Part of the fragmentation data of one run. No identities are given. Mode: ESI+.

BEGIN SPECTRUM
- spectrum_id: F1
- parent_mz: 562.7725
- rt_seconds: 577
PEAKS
561.2148: 87
560.5286: 260
559.8616: 141
559.5161: 482
559.3840: 177
519.2318: 87
362.9295: 203
350.8755: 96
328.8950: 90
310.3056: 145
301.0187: 113
294.9342: 119
282.2749: 129
244.8408: 96
227.9555: 119
226.9493: 1000
200.9491: 96
188.0298: 84
175.0928: 135
158.9616: 579
128.9556: 109
90.9793: 341
END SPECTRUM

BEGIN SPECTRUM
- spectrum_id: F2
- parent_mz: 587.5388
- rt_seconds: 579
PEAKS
584.4836: 400
543.3850: 307
520.0038: 440
422.9668: 347
420.8812: 813
406.7647: 307
385.9886: 387
362.9212: 467
284.8879: 293
283.0801: 440
270.9678: 533
265.9691: 347
252.8768: 520
226.9436: 293
218.9213: 307
217.0777: 520
216.9260: 1000
216.8667: 293
190.8990: 400
184.8800: 387
158.9546: 373
132.9831: 373
END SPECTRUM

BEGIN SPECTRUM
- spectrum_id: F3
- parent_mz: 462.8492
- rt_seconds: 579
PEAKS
461.3057: 27
417.9938: 37
392.9901: 20
384.2105: 20
357.2308: 18
330.1733: 23
326.8775: 44
294.9403: 46
291.2477: 45
286.9797: 23
284.8182: 45
275.9440: 23
226.9500: 1000
226.9022: 25
204.9121: 19
198.9567: 22
191.0095: 29
176.9786: 46
158.9628: 402
108.9888: 21
90.9776: 445
82.9473: 33
END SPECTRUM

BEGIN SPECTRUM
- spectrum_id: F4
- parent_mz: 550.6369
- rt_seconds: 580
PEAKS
550.6298: 1000
530.7844: 35
513.0947: 23
466.0246: 23
456.3820: 34
434.8693: 21
416.9152: 30
345.8997: 23
312.3535: 22
298.3479: 178
281.2901: 28
243.8907: 21
226.9446: 22
216.9195: 75
175.1443: 22
161.0140: 21
158.9669: 28
154.9846: 25
140.0683: 28
132.9919: 28
107.9698: 23
92.9880: 34
END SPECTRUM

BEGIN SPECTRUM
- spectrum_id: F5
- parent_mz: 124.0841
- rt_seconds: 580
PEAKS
124.0864: 1000
116.9706: 5
107.0618: 5
83.0631: 13
79.0679: 6
END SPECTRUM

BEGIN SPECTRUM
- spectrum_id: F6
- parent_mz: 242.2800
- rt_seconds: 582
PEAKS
242.2807: 1000
203.0069: 35
201.0829: 35
183.0578: 32
175.0035: 30
156.0677: 33
127.1560: 51
126.0661: 30
107.9664: 109
85.1042: 50
END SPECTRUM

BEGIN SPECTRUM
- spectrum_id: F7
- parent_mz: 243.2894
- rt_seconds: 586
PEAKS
243.2898: 1000
216.1223: 294
210.8817: 200
202.8963: 235
158.9541: 353
114.8919: 506
107.9650: 459
90.9803: 329
85.1034: 659
END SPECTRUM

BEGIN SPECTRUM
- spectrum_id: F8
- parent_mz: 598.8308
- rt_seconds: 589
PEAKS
596.8997: 63
596.3907: 68
481.1483: 63
464.2771: 73
444.9802: 60
430.8981: 173
362.9250: 564
326.0002: 68
294.9367: 262
264.9696: 60
227.9542: 63
226.9508: 1000
206.8879: 73
200.9535: 92
184.8855: 89
163.0239: 66
158.9616: 659
157.0210: 68
148.9522: 66
132.9942: 68
90.9780: 381
80.9501: 66
END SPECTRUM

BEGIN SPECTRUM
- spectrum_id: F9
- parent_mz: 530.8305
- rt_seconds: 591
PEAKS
528.2131: 26
467.2470: 26
416.9213: 27
375.9338: 25
362.9173: 74
347.9098: 24
326.9437: 25
294.9350: 36
268.9594: 38
256.9626: 47
246.8051: 26
227.9529: 111
226.9477: 1000
200.9523: 47
195.9637: 23
190.9755: 26
188.9047: 31
161.0061: 28
158.9630: 325
132.1014: 24
90.9776: 211
74.9175: 33
END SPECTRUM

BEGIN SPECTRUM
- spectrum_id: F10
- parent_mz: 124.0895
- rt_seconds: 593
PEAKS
124.0870: 1000
83.0621: 22
END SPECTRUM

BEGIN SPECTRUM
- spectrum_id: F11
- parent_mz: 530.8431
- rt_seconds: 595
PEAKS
529.3389: 29
483.3445: 26
461.0224: 32
397.9362: 27
395.0173: 39
365.0323: 32
364.9891: 32
362.9232: 90
337.0950: 28
334.2078: 27
329.2004: 26
326.8763: 56
315.0060: 29
227.9448: 36
226.9492: 1000
222.9855: 28
218.9239: 25
189.0118: 27
163.0045: 60
158.9633: 388
90.9795: 197
74.9552: 33
END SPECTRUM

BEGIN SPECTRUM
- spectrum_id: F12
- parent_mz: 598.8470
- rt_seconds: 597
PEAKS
578.5435: 71
511.2801: 58
462.8799: 73
447.5325: 62
432.2761: 66
430.9101: 158
430.8616: 108
362.9257: 378
339.2874: 60
324.8900: 73
312.3158: 66
296.9923: 54
295.8960: 60
294.9336: 73
280.9461: 54
238.9167: 56
227.9525: 62
226.9516: 1000
200.9500: 87
158.9625: 791
158.9315: 64
90.9771: 178
END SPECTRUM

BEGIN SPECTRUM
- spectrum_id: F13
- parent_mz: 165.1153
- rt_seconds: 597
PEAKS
165.1126: 1000
148.0924: 552
137.1063: 145
125.0865: 435
125.0565: 207
124.1115: 124
124.0893: 704
124.0567: 166
120.9586: 138
118.9667: 117
114.9456: 131
107.0575: 193
107.0062: 179
83.0478: 138
80.9492: 269
80.0516: 248
END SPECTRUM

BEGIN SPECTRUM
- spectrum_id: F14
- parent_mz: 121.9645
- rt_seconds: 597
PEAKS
122.1000: 170
122.0747: 60
122.0599: 47
121.9665: 1000
END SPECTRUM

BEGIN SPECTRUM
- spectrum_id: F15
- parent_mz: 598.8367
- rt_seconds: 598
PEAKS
596.3010: 58
532.9854: 54
504.8305: 50
488.7766: 98
484.9378: 50
430.9106: 121
391.9522: 54
362.9251: 404
356.2111: 67
326.8189: 77
315.1930: 52
294.9329: 50
235.9593: 75
230.0079: 67
227.9671: 79
226.9484: 1000
192.0202: 48
190.8972: 69
160.9604: 48
158.9619: 589
147.8144: 79
90.9778: 196
END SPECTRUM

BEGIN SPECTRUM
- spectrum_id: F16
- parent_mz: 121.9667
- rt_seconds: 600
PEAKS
121.9656: 1000
119.9701: 47
END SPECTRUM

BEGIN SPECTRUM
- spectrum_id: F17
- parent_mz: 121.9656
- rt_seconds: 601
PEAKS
121.9658: 1000
93.0703: 109
END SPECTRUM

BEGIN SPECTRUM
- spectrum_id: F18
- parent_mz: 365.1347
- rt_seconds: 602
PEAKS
365.1331: 433
363.1935: 33
322.9708: 39
305.1778: 33
299.1049: 35
249.0706: 43
229.0044: 74
227.9559: 76
226.9487: 1000
184.8900: 55
179.1017: 43
166.1609: 53
162.9963: 39
162.0986: 33
159.9635: 39
158.9619: 817
153.1220: 41
139.0768: 60
95.0095: 49
91.9821: 55
90.9775: 856
87.9792: 33
END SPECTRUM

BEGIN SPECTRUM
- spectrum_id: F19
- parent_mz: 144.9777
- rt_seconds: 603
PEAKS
144.9809: 265
131.9606: 163
129.9739: 11
124.0127: 12
123.9635: 39
122.9680: 40
121.9656: 1000
121.9338: 13
END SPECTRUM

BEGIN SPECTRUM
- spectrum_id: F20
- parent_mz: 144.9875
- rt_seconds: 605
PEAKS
131.9613: 138
123.9661: 53
122.9663: 26
121.9658: 1000
102.0710: 12
END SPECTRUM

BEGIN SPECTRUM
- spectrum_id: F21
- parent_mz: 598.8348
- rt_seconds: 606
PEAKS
580.5647: 66
554.0300: 68
430.9185: 146
381.8370: 66
363.9272: 144
363.0924: 82
362.9244: 599
310.3174: 77
297.0037: 84
294.9397: 333
292.8763: 77
284.9837: 71
281.9827: 73
258.8940: 128
256.9041: 100
228.9467: 102
226.9492: 1000
162.0681: 75
158.9852: 80
158.9615: 212
104.9987: 66
90.9785: 358
END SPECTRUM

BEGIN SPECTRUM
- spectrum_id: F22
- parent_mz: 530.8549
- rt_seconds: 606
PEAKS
527.4379: 31
466.8879: 29
441.9153: 28
377.1677: 25
375.9514: 25
373.1683: 25
362.9222: 38
340.0370: 34
339.1126: 25
322.2570: 25
282.3153: 25
268.2741: 28
244.9271: 43
231.1134: 33
227.9520: 42
227.2349: 28
226.9491: 1000
226.9133: 33
224.0034: 37
158.9635: 462
135.0014: 47
90.9769: 291
END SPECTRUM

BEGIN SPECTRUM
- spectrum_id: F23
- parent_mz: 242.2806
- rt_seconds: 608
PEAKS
242.2822: 1000
240.2025: 24
226.0780: 22
201.1073: 28
199.2228: 18
184.8851: 20
134.9966: 21
107.9660: 117
99.1188: 47
90.9808: 55
85.1002: 50
END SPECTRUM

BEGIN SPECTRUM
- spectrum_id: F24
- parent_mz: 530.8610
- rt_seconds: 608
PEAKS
491.9513: 34
461.1780: 53
394.9034: 28
378.0055: 32
362.9332: 62
331.9341: 46
306.9375: 32
294.9411: 77
256.9591: 27
256.2596: 26
228.9531: 57
228.9228: 28
226.9490: 1000
200.9462: 47
191.9032: 30
189.0514: 32
179.1285: 31
158.9644: 497
158.9396: 46
98.9508: 46
91.9673: 27
90.9764: 146
END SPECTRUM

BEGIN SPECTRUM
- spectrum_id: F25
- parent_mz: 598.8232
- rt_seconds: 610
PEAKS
596.3969: 99
488.2257: 56
461.0400: 69
460.8306: 54
458.9713: 67
430.9123: 279
402.9541: 56
399.9417: 64
386.9781: 71
362.9249: 350
326.8710: 54
294.9335: 118
268.9560: 62
258.9077: 71
250.9584: 64
242.2908: 67
226.9476: 1000
200.9520: 88
158.9646: 217
132.9933: 77
121.0945: 67
90.9779: 356
END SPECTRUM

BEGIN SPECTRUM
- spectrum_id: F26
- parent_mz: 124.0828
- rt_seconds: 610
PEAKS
84.0643: 806
83.0645: 945
82.0670: 1000
END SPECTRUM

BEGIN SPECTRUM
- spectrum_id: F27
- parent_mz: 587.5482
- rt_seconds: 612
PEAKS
587.5494: 1000
585.4520: 65
585.3818: 78
585.0260: 76
584.5917: 55
584.4370: 57
517.4557: 55
452.9278: 59
451.0640: 65
451.0042: 65
377.0092: 55
315.1955: 57
306.9170: 59
275.9568: 59
274.9476: 54
244.9189: 65
226.9495: 220
222.9692: 54
216.9280: 216
198.9983: 63
185.1075: 99
143.0204: 65
END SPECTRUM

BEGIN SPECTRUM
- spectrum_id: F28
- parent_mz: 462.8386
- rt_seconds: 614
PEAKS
461.3206: 81
461.2579: 34
445.2310: 32
393.9660: 41
326.8755: 66
294.9355: 46
294.1802: 59
290.0696: 38
282.0234: 36
270.9662: 39
258.8866: 32
230.1340: 36
226.9502: 1000
226.9065: 43
210.2169: 43
190.8960: 56
187.9992: 32
159.9734: 34
158.9626: 405
107.9632: 35
91.9810: 38
90.9784: 255
END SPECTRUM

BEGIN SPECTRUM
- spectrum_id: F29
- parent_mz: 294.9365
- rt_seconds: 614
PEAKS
293.1655: 20
254.1406: 24
227.9537: 28
226.9487: 485
209.0939: 17
186.2197: 20
160.9648: 16
159.9613: 25
158.9616: 358
145.9333: 26
90.9782: 1000
END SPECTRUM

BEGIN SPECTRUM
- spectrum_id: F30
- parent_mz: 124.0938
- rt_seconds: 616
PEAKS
107.0625: 880
83.0615: 1000
END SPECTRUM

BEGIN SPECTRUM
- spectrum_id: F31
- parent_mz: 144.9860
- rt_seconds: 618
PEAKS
131.9627: 101
123.9587: 33
122.9700: 22
121.9657: 1000
END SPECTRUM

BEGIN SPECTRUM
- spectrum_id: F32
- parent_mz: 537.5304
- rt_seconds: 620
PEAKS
537.5284: 269
496.9846: 105
467.1157: 109
404.9171: 112
402.9756: 116
336.9228: 350
311.0927: 116
300.2986: 184
299.3075: 204
299.2708: 153
284.2866: 102
283.2831: 170
282.2810: 1000
281.2888: 204
268.9745: 112
226.9352: 119
223.9689: 126
200.9480: 265
194.0101: 95
162.9967: 92
147.1179: 99
132.9861: 126
END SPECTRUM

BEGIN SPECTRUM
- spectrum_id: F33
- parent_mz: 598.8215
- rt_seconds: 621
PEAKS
596.6082: 42
533.0074: 45
531.3747: 31
504.9267: 34
430.9118: 184
366.9709: 30
362.9205: 177
305.0013: 29
295.9694: 37
294.9414: 86
237.9709: 31
228.9613: 37
226.9503: 1000
226.8998: 37
224.1009: 32
216.9262: 43
200.9583: 50
195.9799: 61
176.9756: 37
158.9637: 288
115.0787: 32
90.9777: 43
END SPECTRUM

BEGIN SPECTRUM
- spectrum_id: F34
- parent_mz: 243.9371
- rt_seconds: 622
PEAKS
242.2826: 1000
242.2300: 128
206.1390: 37
205.0950: 80
203.0797: 46
195.9759: 52
188.0939: 61
187.1308: 59
179.9722: 43
174.9958: 37
174.9521: 78
107.9675: 204
90.9748: 54
END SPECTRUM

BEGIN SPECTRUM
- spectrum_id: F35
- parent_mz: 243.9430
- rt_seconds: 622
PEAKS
242.2830: 1000
203.0040: 147
177.0123: 69
175.0371: 52
161.1067: 86
119.8816: 75
107.9642: 221
END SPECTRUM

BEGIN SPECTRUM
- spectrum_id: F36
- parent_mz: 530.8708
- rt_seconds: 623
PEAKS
528.2943: 25
461.0356: 43
460.8651: 23
458.3790: 29
413.8969: 30
386.9549: 25
362.9344: 55
336.9271: 25
326.9464: 37
326.8709: 37
326.8355: 24
322.9649: 22
295.0099: 28
294.9443: 51
261.0702: 25
226.9483: 1000
218.9136: 26
217.0482: 32
200.9453: 44
158.9631: 511
132.9810: 32
90.9778: 230
END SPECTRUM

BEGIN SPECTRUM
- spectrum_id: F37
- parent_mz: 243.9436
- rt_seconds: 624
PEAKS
242.2805: 1000
204.1128: 70
146.9819: 59
135.9700: 76
131.0442: 84
124.0862: 81
107.9689: 298
90.9779: 194
85.1028: 65
END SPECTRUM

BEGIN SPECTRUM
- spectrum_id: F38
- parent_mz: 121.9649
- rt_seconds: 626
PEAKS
121.9659: 1000
103.0515: 30
81.0477: 42
END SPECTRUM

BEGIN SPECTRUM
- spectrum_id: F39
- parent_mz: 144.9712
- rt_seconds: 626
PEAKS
132.9592: 12
131.9606: 102
123.9634: 57
122.9737: 11
121.9662: 1000
103.9537: 11
85.0422: 11
END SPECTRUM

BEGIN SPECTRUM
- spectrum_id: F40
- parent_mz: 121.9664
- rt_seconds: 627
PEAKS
121.9658: 1000
80.9415: 59
END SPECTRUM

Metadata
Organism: Homo sapiens
Acquired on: impact
Preparation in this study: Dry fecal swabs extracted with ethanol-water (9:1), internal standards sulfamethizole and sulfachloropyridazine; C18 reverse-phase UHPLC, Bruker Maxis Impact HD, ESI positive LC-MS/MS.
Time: day 18
Clinical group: healthy
Extract: ethanol-water (9:1)
Material: feces
Method: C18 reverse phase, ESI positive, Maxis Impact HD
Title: Malawi Legume Study
